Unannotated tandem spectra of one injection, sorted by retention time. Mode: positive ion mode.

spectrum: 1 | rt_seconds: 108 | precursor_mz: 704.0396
M/Z	intensity
645.0134	18
644.0109	100
643.8527	4
622.0329	5
602.0203	6

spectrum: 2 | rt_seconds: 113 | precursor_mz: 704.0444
M/Z	intensity
645.0148	16
644.0093	100
622.0233	8
602.0266	7
582.0126	3

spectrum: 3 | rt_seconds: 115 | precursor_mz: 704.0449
M/Z	intensity
646.0028	4
645.0162	13
644.0090	100
622.0254	10
602.0299	10

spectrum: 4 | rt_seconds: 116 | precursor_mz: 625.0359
M/Z	intensity
623.0312	19
622.0285	100
558.0168	4
541.0103	2
540.0057	12
477.9898	4
475.9931	3
455.9872	2
415.9724	2
413.9771	2
393.9707	3
331.9541	2

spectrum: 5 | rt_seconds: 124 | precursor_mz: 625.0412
M/Z	intensity
623.0316	19
622.0287	100
558.0170	3
541.0089	2
540.0063	12
477.9887	5
475.9934	3
455.9866	2
415.9713	2
413.9779	1
393.9709	2
331.9538	2

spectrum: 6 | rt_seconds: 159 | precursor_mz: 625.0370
M/Z	intensity
623.0322	19
622.0289	100
558.0172	4
541.0081	2
540.0065	12
477.9899	4
475.9933	2
455.9890	2
415.9731	2
413.9781	2
393.9710	2
351.9602	1
331.9531	1

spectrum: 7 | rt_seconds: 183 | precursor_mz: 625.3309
M/Z	intensity
623.0316	26
622.0285	100
558.0157	4
541.0079	2
540.0060	12
478.9901	1
477.9892	5
475.9944	3
455.9870	2
415.9727	2
413.9758	2
393.9701	3
351.9595	1
331.9526	1
289.9443	1

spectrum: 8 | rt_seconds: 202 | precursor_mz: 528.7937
M/Z	intensity
528.7918	74
484.2962	5
459.3036	3
424.2686	3
383.2049	6
366.1723	5
365.7151	4
365.2165	12
364.7154	41
364.2140	100
356.2041	7
355.7022	11
355.2078	4
345.2237	8
330.1707	3
328.1978	3
315.6853	3
269.1261	6
251.1659	9
232.1414	5
227.1033	8
215.1390	13
215.1133	4
213.0878	4
199.1068	6
188.1441	5
187.1437	66
175.1200	14
169.1350	4
158.0944	3
143.1181	4
115.0897	4
112.0862	4
86.0967	9
74.0602	3
70.0653	5

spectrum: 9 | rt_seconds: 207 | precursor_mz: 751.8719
M/Z	intensity
751.8731	100
730.9353	4
729.9460	4
716.3069	4
715.2997	5
672.3193	4
657.3543	9
656.3453	7
622.3362	5
622.0367	4
540.9717	5
518.2872	5
382.1636	4
374.1721	7
261.0867	13
243.1289	6
233.0978	11
225.1201	4
216.0962	9
175.1181	13
116.0695	7
112.0865	4

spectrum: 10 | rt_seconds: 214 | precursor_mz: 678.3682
M/Z	intensity
643.3665	9
642.3640	32
625.3263	8
622.0352	11
576.2539	6
440.2474	7
422.2389	7
412.2555	6
412.2174	8
329.1793	12
311.1638	7
258.1449	9
240.1344	14
235.0920	13
212.1414	8
202.1270	6
201.1236	22
190.0702	8
175.1350	8
175.1188	7
173.1278	100
129.1030	8
86.0956	15

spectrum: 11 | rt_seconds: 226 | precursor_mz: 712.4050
M/Z	intensity
712.4019	100
620.3452	9
611.8233	10
459.2636	5
358.2161	6
357.7222	18
282.1841	8
211.1382	5
183.1484	9
175.1142	6
169.0946	5
157.1334	5
86.0969	7

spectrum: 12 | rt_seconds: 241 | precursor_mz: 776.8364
M/Z	intensity
741.2620	10
740.2841	21
723.2635	9
686.3492	8
685.3545	29
684.3464	100
628.3273	9
627.3221	17
611.2390	10
595.2079	8
594.2173	9
566.2160	8
498.1998	9
497.2022	35
481.2620	17
480.2556	75
480.1737	11
463.2332	8
382.1723	22
373.1370	7
354.1798	9
337.1493	25
334.1913	12
333.1877	95
327.0900	9
316.1606	11
312.1119	7
268.1307	14
246.1557	37
244.0909	9
240.1348	34
230.0777	10
214.1170	8
175.1185	52
158.0948	8
120.0806	16

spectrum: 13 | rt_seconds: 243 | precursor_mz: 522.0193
M/Z	intensity
365.1925	6
337.1994	5
297.1625	10
252.1089	23
251.1517	5
244.0911	11
243.1297	6
240.1400	5
240.1022	5
234.1013	8
224.1137	9
223.1581	5
215.1388	7
203.0710	5
201.1232	14
201.0852	15
197.1297	6
195.0884	5
184.0687	5
182.0795	8
175.1173	31
174.1321	10
173.1279	100
173.0910	16
167.0910	5
157.1035	8
145.0576	6
129.1010	12
128.1060	10
122.0730	7
120.0800	10
115.0860	5
112.0892	5
110.0705	41
102.0552	5
86.0962	22

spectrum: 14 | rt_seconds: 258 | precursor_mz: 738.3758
M/Z	intensity
695.3000	5
649.1945	5
644.0020	6
622.0234	5
621.3515	9
564.2872	11
562.2963	7
534.2833	5
522.2858	5
435.2023	25
434.2022	100
425.2395	9
417.1786	14
389.1817	12
368.1642	6
351.1375	7
338.1490	9
337.1500	6
327.1708	10
326.1720	24
320.1460	5
287.1382	9
280.1306	19
270.1083	21
269.1245	36
263.1029	5
254.1540	5
213.0821	9
197.1278	6
173.1264	5
172.0728	6
170.1342	5
169.1310	8
166.0835	7
155.0786	19
129.1044	6

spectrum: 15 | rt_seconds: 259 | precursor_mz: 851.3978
M/Z	intensity
814.3241	16
813.3306	19
785.3964	10
785.3402	6
683.2735	7
682.2759	24
635.8035	6
621.2924	7
586.2681	18
585.7665	45
585.2637	56
570.2805	5
472.1791	12
471.1834	51
458.2679	7
457.2675	34
454.1668	6
453.1718	8
429.2718	11
385.1273	6
357.1462	5
345.1845	21
344.1814	100
343.1438	11
269.1259	11
216.1414	6
215.1382	72
213.0889	8
212.1021	21
197.1286	6
188.1474	9
187.1441	41
175.1177	17
104.0524	9
86.0963	17
70.0658	10

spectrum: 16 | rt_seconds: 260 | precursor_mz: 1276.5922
M/Z	intensity
1276.5939	38
1268.1001	5
1171.5347	16
1170.5277	35
1169.5266	59
1104.9965	6
1104.4871	4
1049.9579	5
1049.4620	11
1048.9716	25
1048.4641	52
1047.9523	32
1039.4547	5
958.4463	6
957.4543	11
928.4445	7
927.4291	10
926.4105	6
785.3903	10
725.3837	6
472.1846	13
471.1843	32
457.2631	25
456.2250	4
453.1770	6
429.2710	9
356.1586	7
345.1844	18
344.1819	100
343.1399	4
269.1190	5
243.1306	4
215.1382	49
212.1007	4
187.1432	14
175.1186	12

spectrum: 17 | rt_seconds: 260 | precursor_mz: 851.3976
M/Z	intensity
849.7650	7
815.3080	7
814.3140	15
813.3262	14
785.3901	20
737.3157	8
682.2794	17
622.0279	8
586.2648	20
585.7646	33
585.2660	46
524.2776	6
472.1806	19
471.1833	47
457.2637	26
453.1702	9
430.2691	6
429.2673	7
385.1335	10
356.1585	7
345.1883	17
344.1815	100
343.1476	15
270.1058	6
269.1195	7
215.1389	63
213.0887	10
212.1045	11
197.1279	6
188.1471	7
187.1429	40
185.0900	10
175.1174	6
104.0510	11
86.0955	22
70.0663	15

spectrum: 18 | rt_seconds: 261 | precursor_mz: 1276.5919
M/Z	intensity
1276.5970	39
1268.0677	11
1172.5250	6
1171.5612	12
1170.5406	32
1169.5265	43
1105.5120	8
1104.5170	7
1049.9552	10
1049.4592	19
1048.9565	27
1048.4639	39
1047.9761	14
1039.4500	6
957.4396	12
927.4372	8
926.4196	8
813.3474	9
785.3904	7
644.0089	5
554.3196	5
472.1717	19
471.1841	41
457.2600	24
456.2285	5
437.2560	6
429.2708	13
345.1885	8
344.1839	100
326.1669	6
274.1885	9
243.1349	7
215.1384	33
197.1259	7
187.1432	14
175.1177	8

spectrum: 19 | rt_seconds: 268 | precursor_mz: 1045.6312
M/Z	intensity
1045.6290	100
820.4705	5
819.4633	12
799.3500	5
798.3570	16
785.4048	5
644.3260	7
623.3334	6
536.2501	9
449.2224	5
439.2563	10
381.2145	8
350.1405	12
333.0663	8
263.1070	23

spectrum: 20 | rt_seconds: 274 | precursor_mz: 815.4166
M/Z	intensity
815.4169	100
807.4164	7
806.9114	15
806.4081	16
715.8938	5
715.3872	5
714.8895	11
714.3876	16
705.8819	5
705.3832	4
661.3714	8
641.2881	7
540.2425	11
530.3310	5
523.2371	5
522.2313	16
512.2510	5
428.1609	8
427.1566	38
410.1459	4
409.1481	18
401.2881	11
399.1624	10
341.1268	8
340.1258	56
323.1161	4
322.1144	29
312.1297	6
304.1036	12
294.1179	7
288.2038	5
278.1266	5
225.0982	19
197.1036	4
175.1189	16
110.0713	47

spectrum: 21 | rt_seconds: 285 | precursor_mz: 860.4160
M/Z	intensity
860.4148	100
855.0766	5
854.7471	14
854.4092	15
854.0760	12
805.3937	7
795.3762	9
793.7296	4
793.4013	7
793.0680	19
792.7284	12
787.0577	6
641.2871	4
540.2415	8
522.2321	15
428.1606	7
427.1565	40
410.1458	6
409.1473	24
399.1585	6
341.1277	10
340.1257	54
323.1177	6
322.1138	33
312.1301	6
304.1045	15
294.1228	5
292.1029	5
278.1256	7
225.0959	23
216.0987	5
207.0882	6
197.1026	8
179.0925	4
175.1199	9
110.0709	50

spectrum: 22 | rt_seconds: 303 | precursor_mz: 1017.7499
M/Z	intensity
994.4622	7
837.3933	10
836.3954	24
767.3607	10
766.3523	30
765.3533	64
571.2358	8
570.2295	22
569.2299	66
552.2070	11
551.2263	10
550.2272	12
522.2318	7
498.3068	6
422.1889	16
421.1886	27
419.1938	6
418.7014	7
383.1754	13
371.2122	7
310.2103	6
304.1286	8
299.1676	6
277.1186	29
275.1223	18
274.1194	100
270.1203	11
247.1274	9
246.1244	48
187.0871	18
169.1326	8
159.0902	9
156.0757	11
132.0769	8
120.0798	24
115.0477	7

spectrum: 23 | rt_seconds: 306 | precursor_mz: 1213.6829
M/Z	intensity
1213.6824	100
820.4753	6
819.4697	6
704.4368	2
644.0023	3
624.3503	3
623.3415	3
592.3639	2
591.3541	11
526.2901	5
511.2639	2
510.2584	7
493.2841	3
439.2552	13
395.2391	4
381.2177	11
367.2271	3
330.1684	3
310.2119	3
169.1344	7
86.0988	2

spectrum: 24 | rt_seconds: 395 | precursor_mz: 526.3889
M/Z	intensity
526.3911	100
135.1182	5

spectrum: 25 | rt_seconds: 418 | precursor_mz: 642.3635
M/Z	intensity
606.3405	8
588.3221	4
559.3233	15
558.3184	32
541.3105	5
540.3061	15
340.2905	26
339.2888	100
294.0753	13
276.0657	4
224.1163	4
220.0359	6
206.1024	5
188.0913	30
170.0821	8
152.0712	13
140.0686	5
127.0389	3
122.0598	9

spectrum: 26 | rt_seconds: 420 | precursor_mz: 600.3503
M/Z	intensity
517.3061	3
516.3103	10
500.3186	3
341.2954	6
340.2925	10
339.2911	100
276.0682	6
265.2510	8
261.0384	7
250.0431	3
220.0331	8
155.0106	18
123.1195	3
122.0608	6
109.1010	6
98.9845	7

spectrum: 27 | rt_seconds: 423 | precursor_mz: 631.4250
M/Z	intensity
596.4075	2
595.4058	3
371.2080	3
357.1916	2
355.2046	3
354.2043	17
353.2000	80
353.1360	1
337.2353	2
337.1946	2
336.1930	19
335.1899	100
319.1790	1
318.1821	7
317.1795	40
317.1309	1

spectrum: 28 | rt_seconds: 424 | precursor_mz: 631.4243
M/Z	intensity
596.4089	1
595.4001	2
544.3467	1
372.2136	1
371.2087	2
355.2036	3
354.2027	16
353.1996	67
341.2054	1
339.1831	2
337.2314	2
337.1931	3
336.1917	17
335.1893	100
335.1453	3
319.2194	2
319.1870	1
318.1828	6
317.1791	35

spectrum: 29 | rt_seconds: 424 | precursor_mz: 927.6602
M/Z	intensity
635.4338	1
633.4377	4
632.4266	11
631.4233	23
615.4188	3
614.4135	11
613.4162	24
598.4120	1
597.4026	6
596.4058	23
595.4048	52
372.2168	3
371.2119	16
355.2084	3
354.2027	20
353.1996	91
341.2061	8
339.1831	2
337.1968	4
336.1920	23
335.1902	100
335.1396	2
318.1794	4
317.1810	33

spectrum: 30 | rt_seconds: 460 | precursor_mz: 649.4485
M/Z	intensity
649.4505	100
469.3636	2

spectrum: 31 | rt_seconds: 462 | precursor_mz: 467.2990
M/Z	intensity
467.2954	29
448.3174	7
392.2983	4
337.2022	6
313.3289	6
312.3259	28
296.3205	3
295.3212	14
294.3142	100
177.1150	4
155.0090	5

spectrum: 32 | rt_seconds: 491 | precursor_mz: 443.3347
M/Z	intensity
443.3336	100
441.2375	6
389.3423	15
381.2134	4
179.1424	3
139.1104	5

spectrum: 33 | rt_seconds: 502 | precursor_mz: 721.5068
M/Z	intensity
721.5120	100
373.2097	4

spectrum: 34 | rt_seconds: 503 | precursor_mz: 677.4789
M/Z	intensity
677.4802	100
675.4556	7
369.2184	3
367.1941	5
353.2679	27
351.2263	4
231.1430	3

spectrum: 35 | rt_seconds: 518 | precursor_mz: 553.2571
M/Z	intensity
553.2556	100
551.6383	18
550.6289	26
419.1841	5
80.9493	6

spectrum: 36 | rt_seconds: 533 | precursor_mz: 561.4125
M/Z	intensity
561.4144	100
559.4077	11
559.1316	8
543.3977	2
339.2589	2
337.2356	7
325.2188	1
281.1672	2
281.1346	2
165.0908	3
95.0881	1

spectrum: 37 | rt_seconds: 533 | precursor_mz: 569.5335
M/Z	intensity
569.5331	100
567.3890	5
552.5268	7
551.5139	5
536.3368	10
535.3339	55
331.3031	6
317.2483	14
313.2921	4
295.2812	4
209.0774	4
184.8901	7
175.0776	4
131.0872	6
121.0704	4
101.0440	4
85.1015	4

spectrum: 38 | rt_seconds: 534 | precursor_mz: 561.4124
M/Z	intensity
561.4107	61
559.3978	6
559.1321	100
559.0459	2
529.3251	2
403.3537	2
283.1888	3
281.1709	4
165.0912	3

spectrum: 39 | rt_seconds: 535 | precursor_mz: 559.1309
M/Z	intensity
559.1313	100
557.3842	2
525.3481	2
371.1039	2
358.0656	2
357.0667	6
356.0705	3
355.0685	3
339.2610	2
301.2115	3
301.0663	5
300.0599	2
299.0631	3
287.0063	3
286.0031	3
281.1678	3
281.0495	2
227.0351	3
225.0551	4
224.0666	2
223.0643	5
207.0313	2
165.0929	2
95.0842	2
80.9477	2
73.0452	2

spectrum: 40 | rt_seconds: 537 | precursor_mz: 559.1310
M/Z	intensity
559.1293	100
557.4072	3
358.0620	4
357.0717	8
339.2449	4
301.0601	4
285.0093	5
225.0599	4
223.0648	5
121.0650	4
95.0825	4
82.9411	4
80.9485	4

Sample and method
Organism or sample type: Homo sapiens
MS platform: maXis
Aids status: non-AIDS
Material: blood plasma
Clinical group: HIV+, Never MDD
Study: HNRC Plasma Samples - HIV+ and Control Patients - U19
